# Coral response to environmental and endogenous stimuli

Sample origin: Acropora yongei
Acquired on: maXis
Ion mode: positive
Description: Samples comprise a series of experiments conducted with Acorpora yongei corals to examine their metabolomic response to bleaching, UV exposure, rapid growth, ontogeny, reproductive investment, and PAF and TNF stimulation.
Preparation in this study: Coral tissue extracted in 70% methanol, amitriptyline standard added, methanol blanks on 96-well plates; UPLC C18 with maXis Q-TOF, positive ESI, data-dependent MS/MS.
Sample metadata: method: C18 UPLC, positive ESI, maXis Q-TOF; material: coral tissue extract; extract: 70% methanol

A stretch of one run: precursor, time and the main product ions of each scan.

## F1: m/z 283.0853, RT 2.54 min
- below 15%: 267.904 261.906 259.948 252.946 198.957 196.936 162.916 159.078 136.098 101.949
- 15-50%: 280.939 244.915 230.952 226.896 211.963 152.946 143.994 137.969 137.061 101.093 100.993
- above 50% of base peak: 136.061

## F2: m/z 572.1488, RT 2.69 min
- below 15%: 569.218 550.230 534.808 491.874 471.988 466.844 466.741 454.848 447.215 434.454 415.850 388.868 380.849 361.920 345.054 332.030 310.947 301.116 298.968 292.878 277.888 257.081 238.981 228.139 226.968 216.080 190.092 154.056 153.057 107.966
- 15-50%: 416.353 208.090 207.074 135.026 119.038
- above 50% of base peak: 152.055

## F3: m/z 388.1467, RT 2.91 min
- below 15%: 352.872 324.053 323.240 307.909 293.134 277.918 276.937 272.159 243.130 199.142 196.043 136.036 130.052
- 15-50%: 370.137 359.142 333.133 288.910 282.144 279.164 271.105 263.144 258.868 253.174 239.119 236.930 228.009 216.944 209.949 195.113 167.027 161.123 158.061 143.961 129.053 125.098
- above 50% of base peak: 388.146

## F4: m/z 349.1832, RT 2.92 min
- below 15%: 320.851 310.786 294.112 288.183 287.161 268.165 258.141 241.080 232.961 230.909 229.086 228.867 227.001 223.875 216.950 186.904 177.028 171.035 140.003 136.073 127.087
- 15-50%: 305.146 273.010 262.853 224.081 192.998 185.101 177.047 175.920 109.064 105.057 101.003
- above 50% of base peak: 349.182

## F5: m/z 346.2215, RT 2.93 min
- 15-50%: 242.151 219.918 191.054 183.149 170.803 142.112
- above 50% of base peak: 326.109 306.890 285.174 269.153 262.928 259.159 256.095 214.081 213.083 212.108 207.064 204.913 202.070 200.037 185.088 170.956 163.120 158.948 145.057 144.068 130.061 121.088 112.109

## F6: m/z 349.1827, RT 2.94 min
- below 15%: 331.174 323.190 312.120 293.856 290.119 286.948 271.877 263.044 254.147 243.897 239.140 236.963 236.909 226.111 215.887 197.100 193.053 192.890 190.952 179.107 164.143 151.887 144.080 141.105 126.054
- above 50% of base peak: 349.181

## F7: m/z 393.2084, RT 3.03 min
- below 15%: 373.671 371.098 356.868 333.060 326.166 313.257 307.088 300.846 300.115 299.288 297.202 297.075 290.048 286.887 274.089 271.801 270.189 259.909 253.897 243.071 241.931 240.910 239.082 224.913 223.155 223.105 222.074 217.117 170.057 169.135 150.022 128.969 121.029 120.085
- 15-50%: 149.023
- above 50% of base peak: 393.210

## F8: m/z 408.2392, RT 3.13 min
- 15-50%: 406.254 404.936 399.735 391.734 381.832 376.133 375.697 366.355 360.157 359.712 357.210 341.243 329.925 314.939 314.681 313.919 310.196 309.923 304.961 293.092 267.093 260.876 251.110 247.149 245.079 240.141 233.098 223.146 215.145 168.101 165.098 155.077 136.043 132.081 129.098
- above 50% of base peak: 408.236

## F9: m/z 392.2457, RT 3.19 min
- below 15%: 390.345 370.247 362.727 351.050 343.724 335.210 313.144 306.701 263.160 255.914 243.944 236.930 194.130 157.134 149.028 129.062 120.076 112.084
- 15-50%: 375.234 371.742 371.224 344.227 335.166 327.926 326.699 309.916 308.922 298.975 298.690 296.174 205.141 199.185 195.111 172.094 164.072
- above 50% of base peak: 392.245

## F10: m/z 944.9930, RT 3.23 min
- 15-50%: 943.388 866.969 866.693 689.867
- above 50% of base peak: 862.626 789.224 735.714 651.657 577.810 534.237 408.927 107.963

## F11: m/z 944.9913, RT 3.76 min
- 15-50%: 775.936 742.315 728.258 660.998 657.769 654.852 640.222 629.272 603.981 503.841 226.851
- above 50% of base peak: 929.273 926.345 851.789 843.157 767.230 559.168 544.823 502.711 383.132 342.139

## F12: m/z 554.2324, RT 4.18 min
- below 15%: 484.216 482.479 469.889 417.841 402.869 383.218 370.235 369.229 353.222 352.227 348.854 342.387 295.148 250.182 223.151 205.195 193.120 179.100 165.093 158.001 152.089 129.103 129.071 124.078 119.957 111.043 110.075
- 15-50%: 364.207 351.213 278.181 249.186 231.174 227.088 203.179
- above 50% of base peak: 277.179 137.060

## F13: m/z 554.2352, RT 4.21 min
- below 15%: 413.257 391.802 245.121 205.192 184.956 179.913
- 15-50%: 552.221 474.907 469.799 393.040 369.251 363.956 353.886 344.910 327.376 323.921 315.845 295.191 279.171 278.183 260.052 250.190 249.175 220.943 217.135 204.182 203.179 173.021 163.112 137.131 137.059 131.068 107.964 105.076
- above 50% of base peak: 351.218 277.178

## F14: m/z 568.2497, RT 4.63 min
- below 15%: 483.515 464.932 428.917 384.237 379.367 353.221 352.225 342.806 337.941 295.185 279.184 250.191 242.166 242.047 241.155 231.173 223.158 213.164 207.130 203.178 179.101 173.016 169.122 151.074 149.088 147.116 138.060 137.132 137.059 129.100 111.041
- 15-50%: 383.241 278.184 249.185
- above 50% of base peak: 351.217 277.179

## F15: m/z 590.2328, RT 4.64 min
- below 15%: 584.821 505.195 505.159 504.200 489.220 485.181 479.266 454.152 453.185 452.918 450.998 445.344 426.657 425.918 423.203 415.140 407.229 403.780 394.401 383.417 383.236 373.215 370.810 351.225 349.196 337.100 311.161 213.162 201.085 137.059
- 15-50%: 503.202 423.231 364.845 277.174 207.997
- above 50% of base peak: 405.226

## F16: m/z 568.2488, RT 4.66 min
- below 15%: 543.770 485.254 455.128 385.259 384.242 370.076 365.203 353.224 352.857 309.021 296.198 295.188 279.187 277.239 260.050 241.165 233.182 231.175 213.164 211.133 207.147 203.177 193.120 181.124 155.088 149.136 147.122 138.070 105.070
- 15-50%: 383.241 352.216 351.218 278.185 249.187 137.061
- above 50% of base peak: 277.181

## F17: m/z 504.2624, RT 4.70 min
- below 15%: 502.493 502.435 501.463 500.123 496.267 487.255 486.247 484.212 468.245 443.825 443.276 442.263 431.027 415.153 412.291 390.346 388.073 387.171 384.802 383.846 378.078 375.193 367.221 321.091 319.157 317.176 315.177 314.252 300.930 256.170 239.160 190.057 184.069 147.114 141.006
- above 50% of base peak: 504.262

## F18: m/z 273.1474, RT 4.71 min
- 15-50%: 253.135 243.736 223.157 217.106 213.107 210.148 207.124 206.100 205.124 204.113 187.988 184.882 171.118 150.083 149.129 147.125
- above 50% of base peak: 244.132 222.135 113.981

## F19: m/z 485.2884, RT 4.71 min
- below 15%: 483.244 483.139 448.307
- 15-50%: 483.305 482.212 481.456 481.264 476.777 474.263 467.317 453.190 442.220 438.145 433.310 431.296 422.909 415.834 413.298 410.397 372.383 369.195 351.188 345.194 341.172 338.249 337.248 319.242 317.686 269.111 267.104 241.195 177.092 147.116 145.105
- above 50% of base peak: 430.292 412.285

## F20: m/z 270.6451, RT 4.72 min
- 15-50%: 247.012 244.127 235.129 230.136 227.184 225.128 225.104 220.958 218.974 201.111 199.148 198.052 188.996 175.029 171.121 168.135 167.076 140.956 136.008 125.985 117.998 108.040 97.066
- above 50% of base peak: 231.140 211.037

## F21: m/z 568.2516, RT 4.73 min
- below 15%: 503.207 497.185 462.088 456.245 442.417 431.184 417.951 385.212 352.209 340.136 313.092 295.186 291.110 287.097 278.181 260.051 250.191 249.190 237.930 231.173 230.157 221.118 205.194 186.083 185.077 174.083 173.016 149.136 137.058 106.049 105.070 104.109
- 15-50%: 364.216 351.215 184.072
- above 50% of base peak: 277.179

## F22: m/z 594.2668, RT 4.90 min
- below 15%: 535.301 483.046 453.791 409.263 403.172 349.099 305.205 267.178 257.182 239.178 231.130 225.119 211.143 191.109 185.094 175.150 173.133 169.101 161.133 147.084 145.102 135.117 131.082 125.055 107.966
- 15-50%: 592.353 410.271 390.220 378.230 377.230 304.199 285.185 183.119 175.111 137.061
- above 50% of base peak: 303.194

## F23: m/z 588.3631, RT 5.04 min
- below 15%: 554.285 550.804 532.785 501.191 485.806 471.824 461.784 456.832 436.917 433.820 424.982 419.091 413.164 405.293 397.344 369.107 349.281 345.209 331.182 314.160 303.240 295.168 295.134 258.106 257.142 209.076 208.027 206.987 169.070 156.098 141.134 125.000 103.060 101.948
- 15-50%: 185.077
- above 50% of base peak: 184.074

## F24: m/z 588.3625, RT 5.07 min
- below 15%: 583.931 523.019 495.992 494.889 481.439 472.918 466.810 463.376 454.848 451.839 437.304 433.223 416.232 405.296 403.289 402.849 394.983 393.245 385.262 377.223 335.389 331.258 321.165 311.141 285.107 279.084 243.941 175.153 171.118 157.132
- 15-50%: 377.370 185.077 129.107 106.051 71.933
- above 50% of base peak: 184.073

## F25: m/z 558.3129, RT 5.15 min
- below 15%: 513.351 501.182 459.192 458.113 445.046 440.277 436.768 428.419 425.167 422.279 420.265 412.941 399.966 399.374 393.872 377.227 372.430 343.842 322.225 303.223 300.909 239.045 233.153 193.167 169.099 141.089 135.125 135.007
- 15-50%: 468.867 419.478 331.269 232.021 214.926 185.073 107.969
- above 50% of base peak: 184.074

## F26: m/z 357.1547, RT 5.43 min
- below 15%: 333.172 316.175 297.199 279.035 277.128 276.180 242.098 227.019 218.107 215.021 203.028 201.005 196.108 191.025 173.132 157.038 146.022 107.084
- 15-50%: 357.156 348.157 315.163 311.063 276.128 275.123 237.066 219.052 195.098 194.092 158.996 147.031 131.000 119.084 112.989
- above 50% of base peak: 293.054 228.058 156.036

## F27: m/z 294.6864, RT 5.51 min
- below 15%: 293.155 264.250 261.214 260.912 259.089 247.197 236.095 235.099 233.141 198.972 196.852 180.145 173.066 169.044 165.127 163.113 160.921 147.114 145.105 137.967 136.073 131.082 124.999 123.081 121.102 117.996 115.962 110.887 109.065 99.079
- 15-50%: 185.077 179.145 177.129 166.136 98.981
- above 50% of base peak: 184.073

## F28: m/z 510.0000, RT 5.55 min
- 15-50%: 485.833 467.804 444.929 436.207 385.157 309.175 269.948 265.153
- above 50% of base peak: 483.415 469.057 464.933 463.227 460.442 456.441 444.803 416.350 395.225 391.239 387.250 375.875 368.183 357.177 345.905 342.354 336.243 335.225 311.246 298.931 275.172 241.198 227.127 219.178 213.113 207.104 159.056 123.043

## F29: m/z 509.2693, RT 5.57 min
- below 15%: 507.336 406.200 404.809 385.388 378.813 377.799 377.150 362.917 352.360 337.207 335.265 331.182 331.077 308.203 296.089 279.194 265.179 247.200 246.859 231.912 219.019 205.107 194.106 185.083 107.966
- 15-50%: 490.331 489.283 456.225 429.858 349.196 326.077 316.227 218.010 181.130 145.026
- above 50% of base peak: 509.276

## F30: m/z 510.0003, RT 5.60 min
- 15-50%: 507.336 495.248 272.915 252.147 239.126
- above 50% of base peak: 508.339 500.889 494.358 482.816 468.795 451.218 449.204 446.921 435.376 434.990 434.251 427.773 427.279 426.856 403.481 392.220 376.891 375.023 371.969 370.857 326.930 321.208 320.239 309.122 295.162 294.909 278.194 267.117 207.136 175.926 104.111

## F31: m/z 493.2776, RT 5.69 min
- 15-50%: 277.182 272.038 257.183 229.196 215.180 213.072 187.145 182.998 177.095 175.145 173.133 172.119 171.120 161.125 159.120 149.092 147.116 145.102 133.099 133.066 131.086 129.053 128.062 127.040 122.104 121.117 121.064 120.090 117.066 115.048 109.099 99.061 91.039
- above 50% of base peak: 119.085 107.085 105.070

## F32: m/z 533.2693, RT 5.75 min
- below 15%: 531.358 525.968 519.267 491.279 481.059 477.661 471.815 469.290 449.259 449.010 437.205 425.102 395.182 375.135 359.215 351.170 349.289 342.125 331.193 321.244 319.200 308.884 263.164 259.083 219.019 184.076 164.146 158.966 149.090 127.076 123.043
- 15-50%: 474.881 263.238 196.105 195.142
- above 50% of base peak: 533.270

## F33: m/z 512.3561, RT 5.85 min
- below 15%: 453.249 399.939 390.125 377.273 366.710 363.061 344.348 343.245 333.140 328.677 311.889 303.688 291.141 290.208 271.139 267.176 253.146 247.019 245.108 237.028 220.021 219.019 212.001 184.069 177.000 173.092 161.131 147.075 142.998 122.104 105.108 105.072 98.971
- 15-50%: 132.102 104.106
- above 50% of base peak: 512.359

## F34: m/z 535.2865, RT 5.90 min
- below 15%: 533.291 480.226 478.296 452.872 446.281 421.817 417.475 395.256 365.130 359.215 353.879 349.214 337.107 336.221 335.138 324.286 320.185 305.904 285.901 279.011 277.942 265.117 265.026 260.038 245.065 209.114 197.207 165.088 159.966 155.105 123.041 105.108
- 15-50%: 178.106 132.101
- above 50% of base peak: 535.288 104.107

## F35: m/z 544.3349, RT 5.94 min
- below 15%: 523.101 487.282 483.253 474.109 451.500 442.522 442.488 435.060 421.262 415.169 395.474 382.868 376.972 371.175 363.118 360.260 337.269 299.251 241.105 209.151 125.000
- 15-50%: 485.263 443.000 404.497 342.895 340.093 321.137 258.097 232.121 187.015 185.077 175.955 167.140 161.138 153.928
- above 50% of base peak: 184.072

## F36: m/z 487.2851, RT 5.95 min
- below 15%: 480.383 449.267 427.271 423.818 404.017 395.387 393.853 356.872 341.051 339.146 335.163 327.034 324.236 322.043 315.127 307.232 294.174 293.073 282.285 281.951 275.885 266.867 262.190 261.021 250.046 247.072 231.972 216.060 203.052 185.041 173.021 160.084 109.100 104.109 98.059
- above 50% of base peak: 487.288

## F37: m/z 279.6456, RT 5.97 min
- 15-50%: 254.989 242.102 241.104 240.100 228.982 226.016 222.183 221.124 214.935 210.973 210.089 186.978 184.109 181.025 180.960 175.040 169.928 168.042 159.044 156.037 154.012 150.037 139.026 136.929 133.067 133.040 131.023 130.025 124.999 119.931 110.979 104.107 104.040 95.086
- above 50% of base peak: 184.073 112.991

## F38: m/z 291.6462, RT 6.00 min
- below 15%: 281.026 250.100 247.128 245.083 231.079 202.055 193.081 188.062 188.010 180.953 179.135 178.044 175.153 167.043 145.032 141.023 136.933 122.019 120.959 117.073 105.070 98.984
- 15-50%: 253.105 249.078 241.107 228.977 210.967 198.974 197.045 192.956 181.024 124.998 112.988 104.108
- above 50% of base peak: 240.099 184.073

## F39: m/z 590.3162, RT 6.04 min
- below 15%: 590.314 452.148 449.187 421.960 408.251 387.273 386.276 363.266 359.222 331.247 303.265 283.115 262.106 256.163 191.175 191.062 186.078 185.985 179.148 177.158 164.991 156.093 147.111 143.110 138.100 106.051
- 15-50%: 532.248 407.253 406.306 405.292 385.274 331.267 304.364
- above 50% of base peak: 531.243 184.074 146.980

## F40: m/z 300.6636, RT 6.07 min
- 15-50%: 296.068 282.271 271.280 271.126 265.104 259.054 255.078 251.082 249.027 236.921 234.132 232.027 231.070 223.102 215.069 212.956 212.111 210.963 209.046 180.958 171.024 167.040 165.024 162.946 157.037 156.036 145.098 136.932 132.009 131.000 124.997 111.014
- above 50% of base peak: 184.070 178.111 132.101 104.106
